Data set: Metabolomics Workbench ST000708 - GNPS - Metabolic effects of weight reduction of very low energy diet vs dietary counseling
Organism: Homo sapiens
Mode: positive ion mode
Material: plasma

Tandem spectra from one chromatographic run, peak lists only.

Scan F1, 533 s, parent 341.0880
341.0920: 100.0
324.1111: 2.5
323.0562: 3.4
281.0449: 1.6
247.0502: 3.7
229.0405: 11.1
228.0984: 3.5
228.0911: 1.4
182.0729: 5.3
173.0415: 0.6
165.0738: 3.6
160.9911: 3.0
152.0602: 9.4
151.0570: 1.7
102.1268: 1.9
91.0576: 1.3
88.1144: 0.9

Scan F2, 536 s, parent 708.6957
708.6957: 100.0
706.4382: 1.2
691.5818: 1.2
632.6348: 3.5
603.5318: 6.6
575.5010: 35.8
547.4706: 1.9
521.4538: 4.0
519.4446: 2.1
493.4224: 1.6
491.4055: 3.3
465.3970: 1.4
463.3792: 2.3
437.3672: 4.2
435.3458: 32.2
411.3470: 23.3
409.3311: 16.4
263.2383: 2.0
59.0629: 10.9

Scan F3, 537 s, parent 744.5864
744.5884: 40.8
727.5680: 4.0
629.5500: 3.3
627.1935: 4.3
609.1923: 10.0
603.5350: 5.5
600.5073: 14.8
599.5027: 100.0
591.1763: 8.8
521.4614: 3.1
455.1872: 3.1
272.9247: 17.0
184.0719: 4.9

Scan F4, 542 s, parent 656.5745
654.4835: 4.8
639.5736: 7.5
639.4181: 18.6
621.5772: 44.3
621.4219: 22.7
591.3779: 60.4
579.3348: 9.1
551.4983: 5.0
549.2894: 14.1
523.4869: 3.2
495.4365: 21.1
467.4114: 26.1
439.3806: 100.0
411.3461: 24.2
383.3564: 3.7
383.3197: 25.0
355.3113: 4.5
355.2794: 3.6
337.0900: 3.3
313.2620: 3.6
309.0434: 37.9
297.0114: 3.9
285.2517: 4.2
281.0137: 10.3
252.9812: 3.4
183.1789: 3.7

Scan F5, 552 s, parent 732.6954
732.6951: 100.0
730.3792: 1.3
730.2908: 1.0
547.3434: 1.1
184.0736: 1.5
88.1129: 11.7

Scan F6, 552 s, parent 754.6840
754.6862: 100.0
737.6684: 9.3
736.7169: 8.7
736.6980: 1.6
736.5502: 3.1
719.5959: 4.1
719.5233: 1.6
718.7246: 1.6
718.6849: 2.4
700.8636: 3.2
694.4793: 2.4
681.6252: 0.8
613.5460: 2.3
577.5047: 0.9
551.5017: 16.2
523.4818: 5.0
523.4609: 6.8
514.3989: 1.4
495.4592: 1.4
481.3996: 3.3
481.3836: 3.3
481.3545: 1.3
381.3248: 1.2
363.2845: 3.9
184.0688: 0.8
88.1124: 21.0
59.0664: 2.1

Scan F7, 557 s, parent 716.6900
716.6910: 100.0
616.1710: 0.9
609.2537: 0.7
601.5159: 2.6
575.5153: 0.6
59.0630: 17.1

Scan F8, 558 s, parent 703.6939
703.6984: 100.0
640.6351: 1.6
425.3645: 0.6
343.2627: 1.1

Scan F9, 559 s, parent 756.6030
756.6048: 100.0
696.5904: 30.0
397.3077: 1.2
337.2406: 16.5

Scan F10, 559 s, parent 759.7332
759.7442: 100.0
699.4810: 3.9
696.5861: 19.7
640.6336: 6.8
640.6069: 5.7
338.2473: 1.8
337.2372: 11.3
233.1699: 2.3
184.1008: 5.4
184.0738: 26.1
102.1278: 15.2
102.0912: 8.3
101.1181: 5.8
100.1149: 17.3

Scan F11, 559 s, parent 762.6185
745.6332: 9.2
702.6027: 6.9
680.6188: 100.0
601.5145: 15.7
575.5005: 15.1
573.4893: 17.1
547.4727: 21.4
545.4590: 27.6
519.4387: 30.1
517.4229: 9.8
491.4095: 30.9
489.4000: 4.9
465.3919: 58.5
463.3784: 22.0

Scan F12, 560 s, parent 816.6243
756.6060: 100.0
696.5886: 23.1
337.2387: 8.1

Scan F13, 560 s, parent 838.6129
835.9693: 4.9
821.6854: 4.5
821.6691: 5.5
821.6156: 3.7
803.5822: 7.9
791.5538: 44.3
778.6406: 6.8
778.5891: 100.0
773.5417: 41.0
761.5073: 47.2
761.4666: 3.6
653.5579: 4.1
653.5386: 6.8
599.5006: 3.7
597.4863: 3.7
595.4825: 6.8
577.5205: 14.1
551.5022: 5.7
545.4594: 3.1
543.4393: 6.2
523.4758: 3.4
521.2613: 6.3
419.2378: 6.2
88.1135: 3.3

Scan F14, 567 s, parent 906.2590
906.2555: 100.0
889.2166: 0.8
651.1407: 0.6
503.1064: 1.7
429.0881: 15.5
415.0365: 0.9
400.9807: 0.5
369.1211: 0.6
355.0698: 11.0
341.0166: 5.0
295.1032: 1.1
281.0506: 3.3
266.9995: 1.1
221.0829: 3.3
207.0303: 1.1
147.0645: 0.7

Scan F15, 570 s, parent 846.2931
846.2903: 100.0
837.6777: 0.6
829.2734: 4.5
828.7270: 2.2
786.6606: 0.7
759.5732: 0.7
744.6309: 1.8
601.5143: 0.9
599.4989: 1.0
549.3964: 0.7
517.1489: 0.7
443.1420: 2.1
369.1209: 12.7
355.0737: 1.7
295.1009: 13.6
281.0515: 6.2
221.0829: 15.1
207.0285: 5.6
147.0686: 1.9
102.1287: 0.5
88.1129: 0.8

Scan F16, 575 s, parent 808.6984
791.6622: 6.5
773.6115: 11.8
757.5832: 5.2
757.5658: 6.3
577.5189: 100.0
551.5016: 3.9
551.4861: 5.3
549.4831: 17.9
523.4706: 3.2
505.3049: 3.1
88.1130: 25.9

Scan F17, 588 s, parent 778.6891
778.6818: 100.0
761.6304: 4.6
743.6214: 50.1
725.6113: 5.8
713.5710: 2.1
577.5170: 6.7
563.5001: 4.3
561.4868: 3.5
549.4888: 6.9
535.4715: 4.0
533.4527: 3.2
521.4560: 7.0
519.4373: 3.5
507.4423: 6.2
505.4270: 7.1
493.4282: 2.0
491.4016: 1.6
481.4234: 3.8
479.4068: 4.8
473.3281: 14.0
461.2916: 3.4
221.0480: 8.9
193.0158: 1.8

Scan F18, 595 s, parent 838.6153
835.9395: 3.4
823.6857: 40.0
823.6557: 4.4
821.6214: 11.3
803.5824: 15.0
791.5534: 37.5
791.5168: 9.3
773.5414: 77.1
761.5040: 100.0
653.5712: 3.7
653.5521: 14.8
560.4478: 6.6
551.2719: 3.7
534.4711: 3.7
521.4488: 5.4
521.2360: 3.0
281.0102: 4.6
102.1277: 3.5
88.1142: 5.8

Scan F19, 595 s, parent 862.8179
845.7228: 14.4
827.7184: 4.6
743.6175: 4.4
603.5328: 32.6
577.5226: 26.3
575.5038: 21.5
551.5024: 24.2
549.4870: 5.7
88.1129: 100.0

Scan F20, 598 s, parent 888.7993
888.7915: 100.0
871.7377: 5.7
603.5339: 1.1
601.5126: 2.1
589.4858: 1.2
577.5187: 24.3
575.5062: 1.9
88.1125: 14.1

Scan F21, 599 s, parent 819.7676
817.1103: 5.4
802.6995: 44.5
784.6919: 14.4
604.5365: 33.9
603.5372: 12.4
602.5210: 46.5
601.5189: 13.7
578.5225: 13.4
577.5213: 5.3
576.5056: 68.5
575.5009: 27.7
574.4920: 67.3
573.4814: 32.9
550.4942: 15.1
549.4875: 9.7
548.4720: 36.4
547.4716: 18.5
546.4599: 100.0
545.4543: 46.8
524.4737: 53.1
523.4690: 34.3
522.4594: 80.4
521.4547: 47.7
520.4437: 57.4
519.4384: 34.1
518.4280: 7.4
496.4438: 4.0
261.2233: 4.4

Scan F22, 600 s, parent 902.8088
902.8087: 100.0
899.7803: 15.2
885.6735: 81.3
102.1275: 8.2

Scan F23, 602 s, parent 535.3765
535.3818: 100.0
517.3737: 3.9
507.3796: 2.3
503.3439: 7.3
489.3775: 2.3
485.3456: 2.3
475.3040: 4.8
440.1259: 2.9
419.2373: 4.2
363.1709: 2.3
307.1138: 3.6
299.1680: 3.6
269.2255: 2.3
243.2010: 2.7
241.1945: 4.3
235.1187: 2.1
231.1117: 3.1
229.1947: 2.3
215.1782: 3.0
205.0838: 2.0
203.1761: 4.4
197.0820: 49.4
189.1626: 2.4
173.1344: 2.3
169.0811: 4.0
161.1291: 3.3
154.0643: 2.1
133.1006: 3.0

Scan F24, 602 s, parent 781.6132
781.6085: 100.0
763.8005: 0.7
763.7707: 1.0
763.6086: 1.4
749.5836: 0.7
746.6110: 0.7
699.5369: 1.0
597.5398: 0.6
565.5222: 0.6
564.4984: 1.1
563.5137: 0.5
552.5068: 1.7
551.5073: 0.7
538.4971: 1.2
536.4758: 2.2
535.4760: 1.1
535.3770: 0.6
524.4760: 2.2
523.4686: 0.8
522.4654: 1.8
510.4622: 1.3
508.4455: 3.3
507.4406: 2.1
496.4449: 1.2
476.3317: 0.6
257.2272: 0.6
237.1116: 1.5
197.0811: 11.1

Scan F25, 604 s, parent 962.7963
962.7912: 100.0
945.7770: 2.9
945.7187: 1.1
927.7860: 5.6
904.7517: 1.9
902.7222: 4.6
902.6404: 1.7
877.7192: 31.9
875.7301: 1.0
100.1125: 4.7

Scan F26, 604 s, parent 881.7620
878.9350: 4.5
864.6851: 100.0
846.6928: 5.2
832.6566: 4.0
808.6475: 3.7
799.6806: 28.7
782.5965: 3.6
668.6142: 4.4
614.5773: 3.2
550.3974: 3.2
263.1340: 4.4
251.1263: 3.9
237.1082: 6.0
203.1811: 3.1
198.0820: 15.8
197.0796: 75.9
177.1618: 4.7
163.1474: 4.0
149.1306: 5.8
135.1167: 3.1
121.1014: 3.0

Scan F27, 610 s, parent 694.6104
694.6094: 91.0
677.5798: 25.0
621.5204: 3.0
579.5338: 100.0
471.3784: 3.7
457.3689: 9.6
393.3135: 3.7
219.1348: 5.6
191.1824: 4.3
191.1025: 3.2
149.1340: 4.0

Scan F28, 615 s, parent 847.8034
845.0467: 3.4
830.7308: 34.1
812.7227: 9.8
604.5375: 10.0
603.5355: 4.2
602.5225: 31.2
601.5186: 11.0
578.5222: 18.5
577.5209: 8.1
576.5068: 54.4
575.5037: 25.4
574.4917: 100.0
573.4890: 51.7
552.5070: 35.8
551.5032: 19.6
550.4922: 66.1
549.4880: 35.7
548.4764: 41.9
547.4730: 23.5
546.4609: 6.2
545.4570: 3.5
524.4754: 4.7
313.2727: 3.8
261.2206: 3.6

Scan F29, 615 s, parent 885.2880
885.2849: 100.0
877.7610: 3.7
877.7197: 28.5
868.7524: 3.1
868.7269: 3.9
867.7440: 2.9
628.5417: 4.4
626.5167: 2.9
613.8931: 10.2
612.8863: 31.5
612.5081: 4.6
611.8904: 3.4
611.4953: 3.8
600.5176: 3.3
599.5009: 6.2
590.5258: 4.2
587.4973: 3.3
586.4860: 4.7
585.4784: 4.5
582.8386: 3.7
581.8326: 31.5
580.8715: 4.9
580.8280: 35.3
579.8255: 3.5
564.5132: 4.0
564.4932: 7.4
563.4980: 10.5
537.4706: 2.7

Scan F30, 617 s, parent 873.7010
870.9786: 6.1
856.7467: 74.4
838.7347: 11.8
628.5326: 3.3
604.5391: 4.9
602.5225: 19.7
601.5186: 9.1
600.5068: 90.4
599.5039: 45.9
578.5218: 46.4
577.5187: 23.5
576.5062: 100.0
575.5030: 58.1
574.4915: 52.7
573.4885: 28.3
550.4908: 3.9
313.2741: 3.2
263.2372: 3.5
261.2213: 4.7

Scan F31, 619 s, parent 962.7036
962.7047: 100.0
945.8016: 4.5
944.9083: 1.5
927.7935: 4.7
904.7432: 33.7
902.6478: 1.5
880.7334: 3.0
877.7982: 1.5
877.7161: 34.7
861.7454: 2.0
801.7056: 1.0
801.6791: 2.4
689.6033: 1.8
675.4918: 1.0
665.5671: 3.0
649.5095: 5.0
617.5353: 2.9
616.5428: 1.2

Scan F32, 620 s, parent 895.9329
878.7318: 17.6
860.6859: 29.0
860.6735: 11.6
830.6936: 17.1
829.7215: 5.7
829.6890: 5.7
827.7366: 11.4
827.6854: 68.2
635.5818: 10.0
610.8713: 22.0
607.8395: 39.0
594.8398: 4.8
593.8533: 19.3
593.8328: 14.4
592.8149: 38.5
591.8333: 57.7
551.4852: 37.1
117.1512: 6.4
116.1443: 26.9
89.1172: 22.6
88.1124: 100.0

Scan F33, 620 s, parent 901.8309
884.7690: 98.6
866.7587: 10.7
630.5457: 3.8
628.5313: 15.5
627.5229: 13.8
626.5185: 7.5
613.8886: 40.8
612.8838: 5.8
606.5432: 18.1
605.5386: 17.8
604.5300: 76.1
603.5242: 75.1
602.5145: 100.0
601.5105: 77.3
600.5032: 42.2
599.4968: 13.5
598.8715: 4.5
598.4858: 4.7
597.8611: 75.2
596.8641: 10.0
579.5261: 4.0
578.5129: 8.8
577.5114: 10.5
576.5078: 8.1
552.4967: 4.1
551.4925: 5.2

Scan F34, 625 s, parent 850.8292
848.0582: 4.2
833.7501: 7.5
605.5421: 15.5
604.5394: 11.4
579.5256: 30.3
578.5225: 27.3
577.5104: 100.0
576.5073: 86.6
575.5040: 29.2
553.5100: 50.5
552.5074: 49.2
551.4966: 57.7
550.4920: 43.5
549.4859: 19.4
548.4762: 5.0

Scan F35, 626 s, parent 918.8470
918.8483: 25.5
615.8993: 5.5
614.8960: 72.9
613.8918: 100.0
612.8860: 8.9
88.1135: 5.1

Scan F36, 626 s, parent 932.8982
929.8741: 4.8
915.7810: 3.1
914.8914: 3.2
674.5201: 3.8
614.8980: 11.0
613.8935: 5.0
102.1282: 100.0
100.1124: 3.4
88.1127: 4.1
74.0988: 3.2

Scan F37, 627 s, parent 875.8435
872.9899: 7.1
858.7580: 50.5
840.7476: 8.8
604.5333: 25.2
603.5331: 11.9
602.5190: 100.0
601.5154: 69.8
578.5180: 91.9
577.5145: 68.2
576.5031: 97.8
575.4999: 72.4
574.4885: 8.9
573.4847: 4.8
339.2882: 3.3
313.2726: 4.2
265.2513: 4.0
264.2397: 3.8
263.2362: 7.1

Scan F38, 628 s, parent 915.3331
915.3288: 100.0
614.8937: 2.7
613.8885: 17.4
612.8826: 41.8
611.8766: 60.8
610.8703: 58.2
609.8640: 6.4

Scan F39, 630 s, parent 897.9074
880.7357: 15.5
836.7114: 15.1
603.5572: 19.3
603.5295: 6.4
602.5261: 32.1
599.5053: 57.6
577.5403: 12.6
577.5106: 88.0
563.5203: 12.4
563.4987: 65.2
551.5256: 18.4
551.4998: 30.7
537.4893: 100.0
211.1270: 7.6

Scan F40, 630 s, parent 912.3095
912.3123: 100.0
895.7657: 4.0
653.5526: 0.8
639.5368: 1.6
627.5370: 1.0
625.5187: 2.3
613.8875: 2.5
613.5104: 1.8
612.8837: 7.4
611.8756: 10.4
610.8719: 11.8
609.8613: 22.3
608.8561: 25.0
607.8506: 17.7
606.8434: 1.2
591.5328: 9.6
565.5222: 2.5
563.5012: 0.8
269.2283: 0.8

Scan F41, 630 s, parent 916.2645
614.8922: 4.6
613.8904: 34.5
612.8842: 92.0
611.8783: 100.0
610.8729: 8.6

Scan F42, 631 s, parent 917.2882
614.8953: 5.0
613.8925: 55.3
612.8851: 100.0
611.8788: 9.4

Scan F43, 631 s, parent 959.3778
959.3710: 100.0
917.3640: 1.5
893.7516: 7.4
613.9100: 3.7
613.8874: 6.0
612.9086: 2.5
612.8800: 13.7
611.9113: 1.2
611.8817: 4.9
563.4935: 2.3
102.1397: 1.9
102.1270: 12.9
100.1140: 2.5
89.1195: 2.6
88.1133: 21.8
59.0664: 4.5

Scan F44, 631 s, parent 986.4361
986.4280: 100.0
116.1431: 2.3
103.1344: 6.0
102.1288: 18.2
101.1242: 3.2
100.1063: 1.6
88.1133: 24.5

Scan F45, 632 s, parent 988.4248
988.4360: 100.0
906.7570: 54.7
905.7575: 5.4
88.1128: 9.2

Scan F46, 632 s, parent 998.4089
998.4208: 100.0
116.1415: 8.3
102.1286: 7.1
89.1157: 4.0
88.1138: 33.7

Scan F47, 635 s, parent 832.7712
832.7654: 100.0
815.7473: 13.7
589.5541: 4.0
587.5414: 26.5
579.5436: 1.2
575.4979: 8.6
574.4896: 4.5
573.4849: 10.3
563.5347: 10.5
561.5198: 35.5
559.5031: 35.9
557.7446: 1.4
551.5037: 4.4
547.4700: 8.0
537.5237: 11.3
535.5072: 36.5
533.4908: 5.8
523.4791: 1.3
239.2370: 1.1

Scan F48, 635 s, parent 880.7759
863.7924: 5.2
623.5017: 99.4
607.5435: 40.3
606.5416: 50.9
605.5361: 34.3
604.5375: 12.5
595.4769: 4.1
581.5313: 57.8
580.5276: 100.0
579.5248: 81.1
578.5173: 36.0
577.5150: 15.3
551.5031: 8.0
535.5117: 3.5

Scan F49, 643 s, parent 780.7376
745.6220: 9.6
523.4733: 100.0
495.4450: 5.1

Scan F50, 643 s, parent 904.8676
901.9370: 3.8
887.7963: 23.9
869.7854: 4.4
631.5585: 17.1
630.5552: 8.0
607.5576: 51.4
606.5536: 39.9
605.5419: 100.0
604.5386: 79.9
603.5280: 81.4
602.5211: 51.9
601.5182: 15.1
581.5385: 6.2
580.5376: 6.5
579.5339: 4.4
575.5013: 9.6

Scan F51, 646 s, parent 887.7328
884.9273: 4.0
870.7973: 36.6
870.7525: 5.2
869.7574: 8.7
852.7597: 3.9
630.5361: 32.6
629.5454: 58.6
628.5326: 31.7
614.5558: 4.7
613.5441: 3.7
612.5370: 5.1
604.5258: 78.6
603.5253: 100.0
602.5609: 10.7
602.5150: 78.9
601.5135: 50.2
600.5013: 14.4
590.5571: 43.9
589.5794: 7.1
589.5497: 20.7
588.5419: 65.2
587.5448: 30.0
566.5544: 7.4
565.5408: 6.7
539.5432: 16.7
537.5055: 5.1
266.2831: 5.5
